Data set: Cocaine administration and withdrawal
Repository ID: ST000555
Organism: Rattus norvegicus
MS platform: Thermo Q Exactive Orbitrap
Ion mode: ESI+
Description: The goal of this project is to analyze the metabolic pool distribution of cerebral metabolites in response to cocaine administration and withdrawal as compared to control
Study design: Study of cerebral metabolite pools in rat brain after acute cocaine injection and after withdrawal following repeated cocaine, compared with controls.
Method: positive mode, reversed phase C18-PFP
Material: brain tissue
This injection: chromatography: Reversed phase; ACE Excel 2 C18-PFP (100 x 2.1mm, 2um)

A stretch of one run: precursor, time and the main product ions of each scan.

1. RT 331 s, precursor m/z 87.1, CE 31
55.1 999
57.1 112
69.2 519

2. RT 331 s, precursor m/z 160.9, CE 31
101.1 20
115.1 22
117.2 110
118.1 36
128.2 126
129.0 999
133.2 46
142.1 49
143.1 141
144.2 26

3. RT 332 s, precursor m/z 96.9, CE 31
55.2 999
68.4 442
69.3 359
79.4 465

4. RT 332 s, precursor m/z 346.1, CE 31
311.2 242
313.1 31
329.1 999

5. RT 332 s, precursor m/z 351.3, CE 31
165.3 39
167.2 44
197.0 57
209.1 43
227.4 39
235.1 40
237.2 56
241.7 50
252.8 57
266.2 46
267.0 125
275.2 42
277.2 138
279.1 72
289.6 57
290.5 56
291.7 46
293.1 60
295.3 84
301.4 117
302.6 46
305.4 142
306.2 39
315.3 50
318.0 184
319.1 433
320.3 47
321.4 69
323.3 211
326.9 45
330.2 73
332.4 234
333.2 999
334.4 375
335.3 133
337.2 88

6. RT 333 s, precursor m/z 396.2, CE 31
153.2 699
160.8 85
169.2 77
187.2 108
197.4 95
207.3 112
211.2 81
253.3 143
264.4 300
265.2 121
267.1 110
277.4 219
278.7 91
287.3 404
293.1 88
303.3 80
309.6 90
321.4 283
331.2 109
335.2 121
336.0 121
339.3 104
341.2 141
348.1 92
351.1 490
353.2 95
359.6 274
363.3 999
364.2 404
365.2 328
367.0 175
369.3 148
377.4 745
378.2 296
379.3 662
380.4 89

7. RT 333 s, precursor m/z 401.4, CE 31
132.5 137
163.3 244
179.4 264
203.1 33
209.4 43
217.4 65
239.2 36
253.5 132
269.2 118
273.0 57
273.9 159
281.4 32
283.4 33
290.2 86
291.3 132
295.3 173
297.4 212
299.3 52
303.2 53
307.1 44
308.9 80
310.6 51
327.1 58
339.2 77
340.4 129
343.3 63
352.5 27
354.8 42
365.4 287
369.3 898
370.5 250
383.5 999
384.4 350
385.7 78
387.2 141
393.1 283

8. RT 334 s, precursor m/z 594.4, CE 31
216.7 108
288.9 608
360.1 30
360.9 163
431.9 29
432.9 194
504.2 30
505.0 122
577.0 999

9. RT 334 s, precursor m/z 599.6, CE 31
195.1 77
199.1 103
220.6 34
257.3 59
289.0 76
290.1 65
291.0 195
292.2 80
309.7 79
326.4 87
347.2 50
349.0 35
356.3 35
359.3 70
364.2 72
364.8 71
406.1 61
409.2 79
435.2 49
436.1 34
438.3 49
464.0 100
487.2 40
508.7 42
527.5 210
534.6 99
535.2 57
544.7 73
566.6 81
567.3 56
580.6 140
581.3 435
582.2 149
584.8 217
589.4 71
599.5 999

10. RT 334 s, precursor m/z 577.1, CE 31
217.6 83
239.2 60
253.1 134
310.8 92
320.2 52
341.2 106
359.6 83
388.6 54
393.4 239
394.5 120
427.3 301
437.8 63
457.6 57
473.2 54
475.9 73
491.3 132
493.5 56
498.5 54
504.5 180
515.8 58
518.5 208
520.2 257
521.2 174
527.4 168
533.4 68
543.8 136
545.6 110
546.7 78
549.5 73
559.1 270
559.8 108
560.6 168
563.9 94
567.7 87
575.5 999
577.5 271

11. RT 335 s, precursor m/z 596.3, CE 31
216.1 29
216.9 69
217.7 25
288.3 40
289.0 373
290.0 240
360.9 131
362.0 93
432.2 25
433.0 107
434.1 123
504.5 36
505.1 50
506.1 88
577.0 405
578.0 999

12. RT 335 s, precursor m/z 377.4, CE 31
123.3 50
151.1 78
160.0 50
163.0 46
195.1 61
196.9 84
209.3 57
232.0 232
234.3 48
235.4 48
239.2 50
246.3 70
248.3 90
261.2 75
267.2 53
271.4 81
285.0 104
301.4 37
306.3 123
310.2 43
318.5 52
319.3 34
327.4 59
330.3 75
331.8 232
332.6 171
333.3 88
341.1 187
344.4 278
345.2 285
347.5 52
358.4 99
359.3 999
360.1 310
362.8 92
373.2 30

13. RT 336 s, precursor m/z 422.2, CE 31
173.2 24
177.0 21
201.2 26
211.1 26
213.2 24
215.2 53
229.3 37
281.4 22
285.5 24
295.2 123
313.2 293
321.0 27
347.2 24
361.0 33
387.2 79
389.2 46
391.3 34
403.4 85
405.3 999

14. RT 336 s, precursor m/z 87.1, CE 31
55.1 999
57.2 105
69.2 496
87.1 22

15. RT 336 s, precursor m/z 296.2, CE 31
123.2 28
137.1 24
151.2 24
179.2 21
195.1 22
223.3 26
232.8 25
243.3 81
261.3 121
263.2 22
277.2 26
279.3 999

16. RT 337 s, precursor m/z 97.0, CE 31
55.1 999
57.0 95
68.0 190
69.3 501
79.1 82

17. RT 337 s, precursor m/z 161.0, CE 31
117.1 73
128.2 69
129.0 999
133.2 32
142.2 23
143.1 47
144.2 25

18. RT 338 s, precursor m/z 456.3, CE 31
439.1 999

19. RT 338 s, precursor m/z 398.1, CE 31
161.2 69
171.1 46
213.2 40
215.3 35
267.2 44
271.3 139
277.2 49
282.7 87
283.3 32
285.1 57
287.2 34
289.4 170
293.2 46
307.3 63
308.5 36
311.3 36
321.2 52
323.1 60
324.3 49
335.2 91
337.0 152
339.1 162
352.7 72
353.5 73
356.5 49
363.4 129
365.2 242
366.2 64
367.1 260
368.2 40
369.2 92
371.0 83
379.4 227
380.4 104
381.2 999
383.0 68

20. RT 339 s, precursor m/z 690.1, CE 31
319.2 227
320.3 227
321.3 336
373.4 319
405.4 111
434.4 111
435.2 161
517.6 171
545.5 265
599.2 126
602.6 576
603.7 311
614.3 167
615.4 273
616.3 180
617.2 160
620.6 102
625.6 135
627.6 160
628.9 206
629.7 322
630.7 251
639.4 165
644.1 127
645.6 384
647.7 154
652.9 144
653.6 125
656.8 331
657.6 999
658.6 398
660.8 120
670.8 486
671.6 758
672.5 198
679.3 149

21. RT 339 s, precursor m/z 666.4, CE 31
216.1 52
216.8 152
288.3 213
289.0 944
359.9 50
360.9 400
431.2 115
432.1 70
432.9 414
503.3 27
504.1 57
504.9 330
575.9 53
576.9 178
648.5 338
649.1 999

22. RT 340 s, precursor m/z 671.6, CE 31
250.1 114
272.2 108
288.7 155
289.6 79
290.6 117
291.5 443
299.2 152
301.7 109
303.1 523
304.1 174
333.4 99
343.5 438
353.4 109
362.9 97
367.4 999
370.7 104
371.6 112
416.4 82
417.2 150
435.7 316
436.9 84
507.3 99
508.9 387
572.8 75
582.2 213
599.7 439
607.3 84
612.6 80
618.2 92
626.3 92
627.8 92
638.6 84
652.6 267
653.3 319
654.5 415
671.6 582

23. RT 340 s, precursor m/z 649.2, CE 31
279.3 135
309.4 108
321.3 253
329.3 65
361.4 56
369.4 60
373.1 133
375.5 65
381.7 63
385.3 88
395.4 103
411.1 81
413.1 99
505.3 78
530.5 70
537.4 81
545.4 69
570.3 118
586.3 90
587.7 96
589.6 83
602.6 117
603.5 80
604.7 99
615.4 216
616.4 102
617.3 134
619.4 89
628.3 95
629.7 54
630.9 169
631.7 262
634.0 65
634.6 95
639.7 54
647.7 999

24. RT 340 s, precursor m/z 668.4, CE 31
215.8 29
216.7 80
217.8 31
288.4 104
289.0 314
289.9 314
360.2 40
360.9 125
361.9 146
431.3 32
432.2 36
432.9 117
434.0 199
504.7 119
505.4 63
506.1 143
577.2 77
578.2 95
649.2 149
650.1 999

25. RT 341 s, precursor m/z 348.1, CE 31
179.1 36
203.0 25
211.1 31
216.9 34
223.1 28
233.3 21
251.3 23
263.3 44
267.2 24
275.3 30
277.3 113
279.4 34
287.2 21
289.2 22
291.2 44
293.3 40
295.1 20
297.3 35
301.3 22
303.0 59
305.2 50
311.2 21
315.1 52
316.1 30
317.2 44
319.2 55
321.0 63
329.2 111
330.5 123
331.2 999
343.2 56

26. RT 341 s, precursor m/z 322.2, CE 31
121.1 31
135.1 27
149.2 30
161.1 40
163.2 23
167.2 31
177.2 31
191.2 28
193.2 27
203.2 32
207.2 62
217.1 23
221.2 98
223.2 26
235.2 27
259.2 27
269.2 95
287.3 140
305.3 999

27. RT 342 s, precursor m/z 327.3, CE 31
137.3 91
150.0 93
157.2 170
159.1 150
169.5 106
171.2 106
177.4 100
179.4 91
185.2 162
189.1 123
190.2 102
199.3 256
201.2 174
215.2 95
216.2 96
229.3 108
237.2 118
248.1 94
249.0 92
251.0 227
253.2 121
255.3 231
256.5 184
257.5 89
264.0 141
271.4 170
276.3 92
281.0 177
282.3 88
283.3 126
291.3 190
294.9 638
298.4 148
308.3 108
309.2 999
310.3 421

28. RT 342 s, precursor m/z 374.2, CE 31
299.2 22
313.0 27
313.9 21
339.3 253
341.1 86
342.1 58
343.2 42
344.9 27
355.1 55
357.1 999
359.2 36

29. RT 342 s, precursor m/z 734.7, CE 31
333.0 185
351.2 149
367.3 210
395.4 150
405.3 151
406.7 147
453.5 183
539.4 169
547.4 140
578.8 191
589.4 236
590.7 192
603.2 159
630.9 164
632.5 188
645.4 202
646.4 167
659.6 145
670.5 271
671.2 258
673.8 222
674.8 459
677.6 181
688.5 192
689.5 142
690.5 232
697.6 144
698.9 200
701.5 557
702.6 301
703.6 338
704.9 140
715.5 999
716.6 807
717.6 420
726.0 144

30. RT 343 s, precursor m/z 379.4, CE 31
144.9 497
145.8 174
207.3 80
221.3 73
235.2 273
263.3 230
287.0 289
288.9 287
290.2 114
294.5 223
304.2 194
333.5 298
346.1 262
347.1 666
360.4 902
361.4 999
362.2 135
370.8 278

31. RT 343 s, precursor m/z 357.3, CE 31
121.2 33
135.2 37
149.1 25
199.2 22
213.2 20
247.2 300
265.3 999
283.1 508
325.2 29
339.2 770

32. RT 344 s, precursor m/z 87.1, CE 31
55.1 999
57.2 64
69.1 564
87.1 22

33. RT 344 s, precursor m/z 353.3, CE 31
147.2 162
149.2 165
177.2 340
178.1 342
191.1 445
194.2 341
195.2 205
199.2 198
209.0 910
215.3 263
217.1 438
218.1 212
219.2 357
221.8 197
223.6 230
235.4 302
239.0 368
243.2 566
251.1 324
261.3 377
262.5 291
266.9 190
269.3 277
283.2 201
285.2 190
297.4 206
301.5 297
303.3 498
310.2 165
320.4 348
321.5 539
323.3 390
325.4 193
333.3 193
335.2 999
338.4 263

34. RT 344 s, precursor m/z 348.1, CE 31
109.2 37
119.1 53
121.2 77
133.2 81
135.2 79
147.2 60
149.2 75
159.2 52
161.2 130
163.3 43
173.2 64
175.2 158
187.2 60
189.1 133
193.2 38
195.2 60
203.3 104
207.2 44
209.2 71
213.2 32
215.2 34
217.3 66
221.2 92
223.3 43
235.2 93
237.2 34
247.2 81
249.3 119
251.3 48
261.2 129
275.2 55
285.2 68
289.4 61
295.3 42
313.2 73
331.2 999

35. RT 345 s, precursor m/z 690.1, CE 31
305.3 96
319.3 269
320.3 193
321.3 172
360.0 101
387.2 86
407.4 110
409.2 110
501.2 84
545.6 298
548.4 138
570.5 82
589.5 87
601.5 187
602.4 165
603.7 307
614.7 90
617.4 89
621.4 298
628.8 111
629.6 296
633.6 131
639.4 85
643.4 453
644.7 89
654.6 88
656.0 85
656.8 275
657.5 999
658.6 457
660.4 96
669.7 127
670.9 470
671.7 511
672.6 184
673.7 95

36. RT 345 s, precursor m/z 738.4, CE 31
216.5 29
288.9 999
360.0 67
361.0 334
431.6 34
432.4 148
433.1 358
503.8 44
504.9 405
575.3 20
576.2 38
577.0 233
648.1 56
649.1 133
719.6 24
720.5 123
721.2 841

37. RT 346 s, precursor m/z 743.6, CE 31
290.4 425
314.2 79
366.2 74
393.3 89
408.5 186
433.6 167
439.0 98
442.3 132
473.3 120
504.9 133
577.2 92
579.6 86
600.7 135
605.0 86
614.0 92
620.6 145
625.8 103
633.5 104
655.6 131
657.7 76
659.2 86
662.6 76
664.5 133
670.6 88
671.5 339
672.7 244
688.7 123
693.8 86
699.8 82
700.9 182
707.0 191
707.7 116
712.6 92
724.8 999
726.0 380
743.7 146

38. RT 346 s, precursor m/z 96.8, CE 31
55.1 999
68.3 257
69.1 779
79.2 225

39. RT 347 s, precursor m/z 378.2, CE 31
144.5 40
145.2 112
181.0 84
215.4 32
216.3 47
216.9 103
225.1 67
261.1 23
288.5 77
289.2 161
294.3 24
345.3 47
346.3 108
347.3 59
359.3 52
360.9 999

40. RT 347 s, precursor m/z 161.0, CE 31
117.1 90
118.1 21
119.1 22
128.0 87
129.1 999
133.1 24
142.3 43
143.0 75
144.2 30
